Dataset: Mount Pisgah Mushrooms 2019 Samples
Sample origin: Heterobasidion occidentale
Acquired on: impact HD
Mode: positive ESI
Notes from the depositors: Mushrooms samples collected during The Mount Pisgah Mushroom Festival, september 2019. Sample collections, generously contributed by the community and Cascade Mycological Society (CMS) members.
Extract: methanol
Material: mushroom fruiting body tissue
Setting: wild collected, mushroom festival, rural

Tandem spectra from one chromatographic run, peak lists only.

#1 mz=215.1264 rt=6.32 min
91.026 <26> 115.030 <19> 129.047 <18> 131.025 <25> 131.062 <54>
143.063 <18> 145.042 <100> 145.079 <21> 157.079 <21> 159.059 <20>
159.096 <18> 172.105 <17> 187.129 <15> 215.125 <23>

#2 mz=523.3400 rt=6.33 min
86.068 <7> 161.111 <4> 184.054 <22> 259.156 <4> 267.108 <4>
272.125 <5> 273.138 <7> 287.148 <5> 337.268 <4> 465.305 <5>
481.274 <5> 520.310 <100> 521.317 <97> 523.346 <28>

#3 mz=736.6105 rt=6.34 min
144.079 <3> 162.089 <1> 236.134 <18> 237.136 <2> 456.365 <6>
474.375 <42> 475.379 <10> 476.378 <2> 480.368 <4> 498.376 <16>
499.380 <6> 599.501 <3> 734.591 <1> 736.611 <100>

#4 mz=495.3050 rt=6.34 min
137.999 <1> 154.990 <1> 179.127 <1> 184.870 <1> 307.108 <1>
355.215 <23> 356.220 <6> 357.222 <1> 373.225 <1> 463.283 <2>
493.330 <4> 493.389 <1> 495.305 <100>

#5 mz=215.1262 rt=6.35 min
91.026 <18> 105.043 <13> 115.030 <16> 116.037 <15> 131.024 <13>
131.062 <49> 143.063 <13> 145.042 <100> 145.078 <17> 157.078 <21>
159.060 <13> 159.094 <15> 187.128 <11> 215.127 <25>

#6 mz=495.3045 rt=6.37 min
355.216 <26> 356.219 <6> 357.224 <1> 373.228 <1> 463.280 <1>
493.317 <1> 495.304 <100>

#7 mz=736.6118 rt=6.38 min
236.136 <10> 381.288 <4> 382.299 <2> 437.182 <1> 456.363 <3>
474.376 <32> 475.379 <11> 476.393 <1> 480.360 <3> 495.301 <2>
498.376 <13> 499.379 <3> 597.497 <1> 736.611 <100>

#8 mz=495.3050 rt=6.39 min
123.093 <2> 140.045 <2> 154.987 <1> 163.053 <2> 355.215 <35>
356.219 <10> 373.236 <3> 419.283 <1> 492.316 <1> 493.320 <2>
495.303 <100>

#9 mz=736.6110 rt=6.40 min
144.080 <2> 236.132 <12> 237.139 <2> 263.225 <2> 381.286 <2>
456.364 <4> 474.375 <37> 475.377 <10> 480.363 <4> 481.369 <2>
496.310 <2> 498.374 <10> 499.377 <3> 736.611 <100>

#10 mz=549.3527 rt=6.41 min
80.020 <4> 95.059 <5> 123.057 <4> 176.046 <6> 191.085 <6>
201.142 <4> 271.117 <100> 272.120 <21> 319.180 <7> 341.196 <5>
369.238 <6> 547.359 <8>

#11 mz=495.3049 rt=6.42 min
123.091 <1> 176.045 <1> 177.071 <1> 187.129 <1> 197.061 <1>
215.127 <3> 355.215 <64> 356.220 <14> 357.220 <2> 369.227 <1>
373.222 <1> 463.279 <1> 493.321 <2> 495.305 <100>

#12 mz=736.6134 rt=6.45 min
144.077 <2> 236.135 <18> 237.137 <3> 456.366 <5> 457.368 <3>
474.376 <42> 475.380 <14> 480.365 <5> 498.375 <14> 499.387 <6>
500.384 <2> 521.411 <2> 599.504 <4> 736.612 <100>

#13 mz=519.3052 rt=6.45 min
109.074 <3> 159.043 <2> 184.052 <9> 221.078 <2> 319.178 <2>
337.266 <2> 361.147 <2> 401.216 <3> 479.259 <2> 516.364 <2>
517.367 <8> 519.306 <100>

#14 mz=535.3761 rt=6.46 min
179.125 <25> 227.130 <28> 282.268 <24> 283.193 <78> 284.194 <24>
321.232 <78> 322.236 <25> 335.195 <16> 363.261 <37> 369.236 <52>
370.240 <15> 392.266 <20> 533.367 <15> 535.377 <100>

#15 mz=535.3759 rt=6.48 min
123.057 <8> 227.128 <16> 265.169 <31> 282.268 <22> 283.194 <100>
283.274 <8> 284.195 <27> 321.233 <53> 322.236 <22> 349.232 <8>
449.302 <20> 450.309 <18> 478.304 <27> 535.376 <47>

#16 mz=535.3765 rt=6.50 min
199.131 <10> 227.126 <10> 265.166 <20> 282.267 <16> 283.193 <100>
284.195 <24> 321.232 <40> 322.236 <16> 335.189 <11> 433.311 <9>
449.298 <20> 450.301 <9> 478.304 <15> 535.373 <38>

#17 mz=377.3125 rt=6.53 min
93.041 <6> 95.058 <6> 107.060 <6> 121.078 <9> 135.094 <7>
157.080 <100> 158.083 <12> 159.095 <54> 237.152 <7> 249.151 <12>
250.160 <8> 319.176 <7> 375.298 <23> 377.314 <60>

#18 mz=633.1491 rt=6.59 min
181.063 <1> 184.960 <1> 223.046 <1> 273.128 <1> 293.106 <2>
319.177 <1> 335.179 <2> 355.058 <2> 356.057 <2> 357.057 <3>
360.010 <2> 361.014 <1> 631.398 <1> 633.150 <100>

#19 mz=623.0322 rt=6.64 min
289.934 <7> 331.942 <10> 351.954 <8> 393.963 <20> 413.974 <11>
415.966 <10> 455.985 <17> 457.980 <7> 475.990 <17> 477.984 <33>
540.003 <93> 541.008 <10> 558.014 <34> 623.032 <100>

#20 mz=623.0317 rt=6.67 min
289.930 <6> 331.944 <10> 351.952 <6> 393.963 <17> 413.973 <11>
415.967 <14> 455.982 <18> 457.977 <6> 475.990 <24> 477.983 <33>
540.004 <96> 541.009 <10> 558.015 <27> 623.032 <100>

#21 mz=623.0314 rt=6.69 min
331.945 <13> 351.951 <7> 353.949 <5> 393.964 <24> 413.970 <12>
415.969 <15> 455.982 <18> 457.979 <8> 475.989 <24> 477.985 <38>
540.004 <88> 541.007 <13> 558.016 <31> 623.032 <100>

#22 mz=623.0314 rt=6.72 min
289.930 <6> 331.945 <11> 351.950 <9> 393.964 <25> 413.971 <12>
415.965 <15> 455.985 <15> 457.981 <6> 475.990 <20> 477.987 <37>
540.005 <100> 541.006 <10> 558.014 <36> 623.033 <93>

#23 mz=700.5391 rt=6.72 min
109.074 <7> 154.988 <8> 244.211 <12> 245.216 <13> 247.225 <8>
262.242 <17> 263.224 <27> 276.256 <61> 337.262 <21> 340.280 <10>
502.462 <10> 599.503 <100> 600.509 <43> 601.514 <22>

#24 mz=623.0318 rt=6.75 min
289.929 <7> 331.944 <12> 351.950 <7> 393.964 <21> 413.973 <15>
415.967 <14> 455.982 <20> 457.981 <6> 475.989 <20> 477.984 <36>
540.005 <91> 541.007 <9> 558.014 <30> 623.031 <100>

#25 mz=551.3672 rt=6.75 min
176.044 <5> 271.118 <100> 272.119 <10> 289.129 <5> 295.141 <5>
298.332 <5> 313.168 <9> 323.284 <4> 369.293 <4> 549.468 <4>

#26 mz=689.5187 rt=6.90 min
136.029 <5> 223.047 <6> 239.224 <7> 265.237 <5> 549.482 <6>
573.486 <11> 575.504 <5> 576.507 <6> 595.465 <8> 686.439 <11>
687.376 <5> 687.482 <7> 687.536 <5> 689.518 <100>

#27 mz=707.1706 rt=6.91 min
86.068 <5> 109.075 <2> 184.869 <3> 184.962 <3> 301.049 <2>
355.058 <3> 357.062 <3> 363.159 <2> 507.407 <4> 607.395 <3>
613.488 <2> 704.485 <3> 705.515 <8> 707.170 <100>

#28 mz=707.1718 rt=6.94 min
86.065 <2> 223.051 <2> 225.040 <2> 283.034 <1> 284.995 <2>
301.047 <2> 355.060 <4> 356.063 <4> 357.061 <4> 373.091 <1>
429.083 <1> 663.449 <1> 705.508 <3> 707.171 <100>

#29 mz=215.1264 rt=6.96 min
91.026 <13> 105.041 <10> 115.029 <16> 117.043 <10> 131.062 <27>
142.055 <7> 143.061 <7> 145.043 <100> 146.046 <8> 155.064 <7>
157.080 <11> 159.060 <17> 159.098 <12> 215.130 <11>

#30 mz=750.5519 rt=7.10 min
496.325 <1> 750.552 <100>

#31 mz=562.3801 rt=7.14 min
86.068 <100> 88.083 <9> 271.121 <11> 281.283 <8> 282.265 <22>
310.301 <40> 311.308 <7> 319.185 <6> 341.195 <6> 499.276 <12>
559.408 <6> 559.517 <58> 560.417 <6> 560.521 <23>

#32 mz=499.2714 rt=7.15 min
86.066 <5> 105.043 <4> 132.965 <4> 184.958 <10> 185.869 <4>
205.061 <4> 397.209 <4> 497.288 <6> 497.381 <10> 499.271 <100>

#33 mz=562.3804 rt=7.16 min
86.067 <100> 281.280 <6> 282.265 <15> 299.294 <9> 309.316 <5>
310.302 <31> 327.330 <5> 499.266 <5> 500.279 <7> 559.379 <8>
559.463 <10> 559.517 <44> 560.465 <6> 560.515 <18>

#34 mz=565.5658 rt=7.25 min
86.067 <9> 281.283 <17> 282.266 <71> 283.269 <20> 299.294 <24>
300.295 <4> 309.317 <16> 310.300 <100> 311.304 <16> 327.327 <24>
328.331 <5> 562.375 <4> 563.362 <4> 563.468 <3>

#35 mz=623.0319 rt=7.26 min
289.931 <7> 331.942 <6> 351.950 <8> 393.963 <18> 413.971 <11>
415.968 <9> 455.980 <18> 475.989 <24> 477.984 <31> 478.974 <5>
540.002 <88> 541.009 <13> 558.014 <31> 623.031 <100>

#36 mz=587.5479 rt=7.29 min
86.067 <1> 105.043 <1> 162.980 <1> 184.961 <1> 235.124 <1>
251.083 <1> 295.140 <1> 463.195 <1> 558.021 <1> 587.547 <100>

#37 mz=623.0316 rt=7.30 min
331.943 <8> 351.954 <7> 393.963 <14> 413.970 <16> 415.964 <12>
455.982 <11> 457.978 <5> 475.988 <14> 477.986 <34> 478.982 <5>
540.005 <82> 541.006 <8> 558.016 <24> 623.033 <100>

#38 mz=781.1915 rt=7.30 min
184.056 <4> 207.984 <3> 281.041 <2> 299.052 <4> 300.054 <2>
355.062 <4> 356.060 <4> 357.060 <2> 360.019 <2> 371.093 <4>
373.097 <3> 599.501 <2> 779.328 <3> 781.190 <100>

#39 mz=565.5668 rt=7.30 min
80.918 <2> 86.067 <4> 281.281 <17> 282.267 <86> 283.271 <19>
299.294 <24> 300.293 <4> 309.318 <17> 310.300 <100> 311.303 <27>
327.327 <28> 328.331 <7> 563.380 <3> 565.562 <8>

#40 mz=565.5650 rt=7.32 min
86.067 <3> 281.284 <15> 282.267 <100> 283.271 <22> 284.281 <2>
299.294 <23> 300.300 <5> 309.316 <15> 310.300 <97> 311.303 <25>
327.326 <25> 328.330 <6> 563.399 <2> 565.566 <6>

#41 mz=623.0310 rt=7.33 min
331.944 <7> 351.953 <4> 353.943 <4> 393.962 <18> 413.972 <9>
415.965 <13> 455.983 <15> 475.988 <13> 477.985 <32> 540.005 <85>
541.007 <8> 558.015 <30> 559.014 <4> 623.031 <100>

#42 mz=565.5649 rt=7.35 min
86.069 <3> 281.281 <12> 282.267 <100> 283.269 <16> 284.274 <4>
299.294 <23> 300.297 <6> 309.315 <23> 310.300 <94> 311.304 <22>
312.303 <4> 327.327 <25> 328.329 <9> 565.567 <6>

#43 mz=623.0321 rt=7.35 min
282.269 <6> 331.941 <10> 351.951 <8> 353.952 <6> 393.962 <14>
413.972 <13> 415.969 <12> 455.982 <23> 475.990 <16> 477.988 <33>
540.004 <94> 541.004 <9> 558.012 <31> 623.031 <100>

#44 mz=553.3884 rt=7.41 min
105.044 <6> 123.022 <8> 162.983 <6> 184.960 <10> 263.188 <10>
298.332 <7> 313.170 <100> 314.176 <15> 315.173 <7> 550.623 <57>
551.290 <6> 551.352 <87> 551.635 <20> 553.389 <39>

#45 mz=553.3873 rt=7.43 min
105.044 <10> 176.048 <7> 227.112 <7> 276.258 <8> 313.169 <100>
314.175 <24> 315.179 <11> 323.132 <6> 437.203 <8> 550.627 <79>
551.355 <97> 551.632 <35> 553.384 <51>

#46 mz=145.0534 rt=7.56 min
62.898 <18> 91.026 <4> 101.012 <7> 121.943 <14> 128.025 <100>
129.025 <18> 130.020 <6> 145.055 <24>

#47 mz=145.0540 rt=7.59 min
62.899 <11> 64.897 <7> 74.993 <4> 77.009 <4> 101.012 <4>
115.030 <5> 121.942 <9> 128.025 <100> 129.022 <20> 130.021 <4>
131.935 <4> 145.054 <26>

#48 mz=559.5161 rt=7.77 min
82.917 <7> 86.066 <10> 105.042 <5> 146.888 <4> 162.977 <4>
176.045 <15> 184.956 <5> 239.119 <4> 309.158 <7> 319.173 <5>
557.438 <18> 557.492 <6> 559.517 <100>

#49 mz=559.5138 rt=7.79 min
86.067 <4> 122.069 <4> 162.977 <4> 175.039 <5> 176.048 <4>
184.963 <6> 197.063 <8> 303.150 <4> 305.157 <4> 365.099 <4>
557.441 <11> 559.514 <100>

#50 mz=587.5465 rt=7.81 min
132.963 <3> 176.044 <4> 251.070 <3> 519.351 <3> 520.347 <4>
585.478 <3> 587.546 <100>

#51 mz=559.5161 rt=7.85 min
123.015 <4> 162.030 <5> 176.042 <4> 184.959 <6> 204.046 <4>
221.100 <4> 235.118 <4> 242.920 <4> 437.184 <4> 557.443 <6>
559.513 <100>

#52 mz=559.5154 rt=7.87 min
86.065 <5> 133.995 <3> 161.989 <4> 176.044 <7> 184.963 <4>
557.341 <4> 557.435 <17> 559.517 <100>

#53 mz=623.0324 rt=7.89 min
289.930 <6> 331.941 <16> 351.954 <10> 393.964 <18> 413.971 <11>
415.967 <6> 455.984 <16> 457.970 <6> 475.996 <16> 477.984 <43>
540.005 <94> 541.019 <12> 558.017 <35> 623.032 <100>

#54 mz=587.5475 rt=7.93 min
122.070 <4> 162.032 <3> 162.974 <4> 164.992 <2> 165.032 <2>
176.048 <2> 177.105 <2> 209.060 <3> 337.008 <2> 519.336 <6>
585.516 <3> 587.549 <100>

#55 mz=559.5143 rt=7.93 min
128.934 <3> 162.035 <4> 176.047 <6> 184.958 <8> 218.065 <3>
284.803 <4> 346.963 <5> 557.368 <4> 557.438 <14> 559.515 <100>

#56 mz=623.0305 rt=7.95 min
176.046 <10> 289.927 <7> 331.943 <10> 393.963 <20> 413.968 <6>
415.959 <7> 455.986 <15> 475.987 <15> 477.986 <27> 540.003 <100>
541.011 <10> 558.015 <35> 620.434 <7> 623.032 <95>

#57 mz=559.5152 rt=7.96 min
86.070 <4> 133.994 <5> 176.042 <8> 177.066 <4> 184.961 <6>
194.071 <4> 207.084 <4> 244.925 <4> 557.431 <14> 559.516 <100>

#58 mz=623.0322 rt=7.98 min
331.945 <17> 351.954 <9> 393.964 <18> 413.965 <8> 415.967 <13>
455.984 <16> 475.990 <20> 477.983 <26> 478.987 <10> 540.003 <90>
541.007 <12> 558.014 <25> 620.445 <8> 623.034 <100>

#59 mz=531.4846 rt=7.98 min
80.919 <3> 133.993 <5> 184.959 <6> 204.043 <3> 263.115 <3>
281.122 <3> 529.385 <6> 529.419 <6> 531.485 <100>

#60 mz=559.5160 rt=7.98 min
119.061 <3> 133.995 <4> 158.942 <3> 176.049 <6> 184.962 <10>
255.120 <3> 371.173 <4> 557.350 <4> 557.431 <11> 557.486 <4>
559.515 <100>

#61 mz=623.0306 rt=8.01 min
329.951 <7> 331.945 <13> 351.950 <9> 393.962 <36> 413.971 <17>
415.961 <10> 455.981 <17> 457.981 <7> 475.991 <18> 477.983 <32>
540.003 <99> 541.010 <10> 558.018 <31> 623.032 <100>

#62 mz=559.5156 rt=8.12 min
86.067 <5> 133.999 <4> 162.028 <3> 176.045 <9> 184.962 <14>
192.989 <4> 242.927 <4> 277.099 <3> 346.968 <6> 351.203 <3>
371.138 <3> 557.438 <11> 557.488 <5> 559.513 <100>

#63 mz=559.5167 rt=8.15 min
80.917 <4> 86.067 <4> 123.019 <3> 133.994 <4> 162.029 <6>
176.047 <6> 184.963 <10> 557.432 <7> 557.488 <4> 559.515 <100>

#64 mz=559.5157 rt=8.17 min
80.917 <3> 86.067 <10> 90.949 <4> 133.996 <4> 138.881 <3>
160.012 <4> 162.032 <3> 172.013 <3> 176.046 <4> 184.962 <8>
192.988 <6> 195.082 <5> 557.443 <13> 559.516 <100>

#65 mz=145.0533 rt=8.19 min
62.899 <13> 64.897 <7> 102.006 <5> 105.021 <5> 116.946 <5>
121.942 <6> 128.025 <100> 129.023 <25> 130.017 <7> 145.054 <17>

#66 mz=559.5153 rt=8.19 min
133.995 <4> 137.030 <3> 162.028 <4> 176.015 <3> 176.045 <6>
184.961 <4> 203.012 <3> 207.085 <3> 233.024 <3> 331.060 <3>
424.225 <3> 557.438 <10> 557.499 <5> 559.514 <100>

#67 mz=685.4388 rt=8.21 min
133.993 <6> 148.015 <6> 162.030 <7> 176.047 <13> 184.869 <8>
184.961 <11> 341.190 <9> 346.960 <9> 508.965 <6> 683.348 <6>
683.432 <90> 683.544 <8> 683.637 <17> 685.440 <100>

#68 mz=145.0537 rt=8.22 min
62.898 <16> 64.897 <7> 77.006 <12> 86.070 <5> 101.011 <8>
103.929 <6> 121.941 <19> 128.025 <100> 129.023 <28> 130.025 <7>
131.936 <8> 145.054 <28>

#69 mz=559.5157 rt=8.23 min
133.063 <3> 133.994 <5> 172.011 <3> 176.046 <5> 184.960 <8>
218.067 <3> 237.097 <3> 242.923 <5> 330.914 <3> 557.436 <9>
557.475 <6> 559.517 <100>

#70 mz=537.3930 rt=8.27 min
90.948 <4> 164.991 <4> 176.046 <9> 184.963 <13> 281.282 <4>
282.270 <14> 283.270 <5> 299.292 <4> 311.282 <5> 341.193 <7>
381.799 <7> 535.260 <4> 535.293 <5> 537.393 <100>

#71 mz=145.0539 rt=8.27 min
62.899 <11> 64.893 <6> 95.020 <6> 103.930 <6> 105.018 <5>
121.940 <27> 128.027 <100> 129.024 <22> 131.938 <8> 145.053 <32>

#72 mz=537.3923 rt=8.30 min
80.920 <3> 105.046 <3> 162.031 <4> 162.982 <3> 176.044 <6>
184.958 <7> 242.924 <3> 251.116 <2> 282.265 <10> 283.270 <4>
341.197 <6> 369.200 <3> 535.320 <4> 537.392 <100>

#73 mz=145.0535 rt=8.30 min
62.896 <21> 64.898 <7> 103.929 <11> 121.942 <17> 128.025 <100>
129.023 <20> 131.937 <11> 133.933 <6> 145.052 <28>

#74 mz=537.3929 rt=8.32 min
121.040 <1> 162.029 <2> 176.012 <2> 176.049 <2> 184.963 <4>
281.286 <2> 282.267 <5> 283.266 <2> 299.293 <2> 336.793 <2>
369.202 <2> 535.319 <1> 535.357 <1> 537.393 <100>

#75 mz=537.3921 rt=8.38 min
80.919 <6> 133.994 <11> 162.030 <9> 176.047 <11> 204.045 <4>
229.066 <4> 231.082 <4> 281.287 <5> 282.267 <32> 283.274 <5>
329.126 <4> 535.287 <8> 535.335 <6> 537.391 <100>

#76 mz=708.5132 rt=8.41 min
176.045 <10> 437.185 <7> 439.206 <11> 440.199 <8> 495.264 <74>
496.269 <22> 551.329 <100> 552.328 <48> 607.389 <89> 608.397 <51>
609.395 <11> 663.455 <69> 664.456 <46> 665.457 <9>

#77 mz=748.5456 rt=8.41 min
86.068 <100> 87.070 <6> 88.084 <8> 176.046 <11> 184.870 <7>
184.959 <11> 346.959 <7> 375.207 <5> 495.261 <9> 551.326 <12>
607.392 <9> 608.400 <10> 663.456 <14> 748.554 <11>

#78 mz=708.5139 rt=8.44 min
439.205 <8> 495.262 <73> 496.265 <29> 497.271 <6> 551.326 <84>
552.330 <44> 553.336 <8> 607.390 <100> 608.393 <45> 609.396 <7>
663.454 <74> 664.458 <50> 665.455 <10> 708.515 <6>

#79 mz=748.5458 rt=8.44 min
86.068 <100> 88.084 <6> 162.030 <5> 176.044 <5> 495.263 <11>
496.268 <4> 551.326 <17> 607.393 <19> 608.394 <4> 663.467 <16>
664.455 <3> 685.439 <5> 746.623 <3> 748.545 <3>

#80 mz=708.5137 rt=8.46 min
439.197 <12> 495.262 <76> 496.268 <22> 497.266 <3> 551.327 <100>
552.329 <31> 553.330 <6> 607.390 <77> 608.394 <36> 609.393 <7>
663.454 <76> 664.458 <36> 665.465 <8> 708.518 <4>

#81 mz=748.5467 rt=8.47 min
86.068 <100> 87.068 <6> 88.084 <14> 162.030 <6> 495.265 <12>
551.327 <15> 552.327 <5> 607.392 <19> 608.392 <7> 609.393 <5>
663.457 <19> 664.450 <8> 685.439 <9> 748.553 <7>

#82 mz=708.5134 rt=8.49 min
439.197 <11> 440.201 <3> 495.263 <83> 496.267 <26> 497.265 <6>
551.327 <100> 552.329 <46> 553.336 <6> 607.390 <99> 608.394 <41>
609.397 <11> 663.453 <79> 664.458 <45> 665.465 <6>

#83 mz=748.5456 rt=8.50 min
86.068 <100> 87.070 <7> 88.084 <9> 495.263 <8> 496.263 <3>
551.328 <11> 552.335 <5> 607.389 <13> 608.393 <7> 663.453 <15>
664.459 <6> 685.442 <3> 686.447 <2> 748.557 <2>

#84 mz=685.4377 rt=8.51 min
683.433 <2> 685.438 <100>

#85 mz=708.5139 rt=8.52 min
176.047 <2> 439.199 <14> 495.262 <84> 496.265 <24> 497.273 <4>
551.327 <100> 552.331 <44> 553.334 <8> 607.391 <94> 608.393 <48>
609.396 <9> 663.454 <69> 664.458 <40> 665.461 <11>

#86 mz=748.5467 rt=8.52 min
83.030 <3> 86.068 <100> 87.071 <6> 88.084 <15> 495.262 <11>
496.270 <5> 551.325 <16> 552.338 <2> 607.390 <10> 608.398 <5>
663.456 <13> 664.455 <8> 685.435 <5> 748.539 <2>

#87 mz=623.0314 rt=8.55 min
133.995 <12> 176.048 <8> 331.945 <10> 333.934 <9> 393.960 <9>
413.969 <18> 455.985 <11> 475.987 <18> 477.985 <45> 540.005 <95>
558.013 <29> 620.443 <7> 621.423 <8> 623.032 <100>

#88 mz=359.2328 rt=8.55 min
105.044 <10> 133.997 <7> 184.961 <11> 191.026 <5> 193.025 <6>
359.233 <100>

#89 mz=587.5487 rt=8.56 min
134.000 <3> 176.013 <2> 176.046 <3> 184.963 <11> 242.923 <3>
291.220 <3> 437.196 <4> 459.329 <2> 519.336 <10> 585.289 <2>
585.451 <3> 585.530 <2> 587.548 <100>

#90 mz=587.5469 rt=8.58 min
176.008 <3> 176.047 <8> 180.969 <3> 184.875 <3> 184.963 <12>
188.011 <3> 192.988 <4> 218.899 <3> 437.180 <3> 519.341 <15>
520.357 <4> 585.532 <4> 587.550 <100>

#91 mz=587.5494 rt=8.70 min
133.995 <6> 162.026 <4> 175.048 <3> 176.046 <10> 179.010 <3>
184.960 <3> 226.936 <4> 283.272 <5> 304.228 <3> 459.321 <3>
519.333 <9> 520.348 <4> 585.447 <5> 587.548 <100>
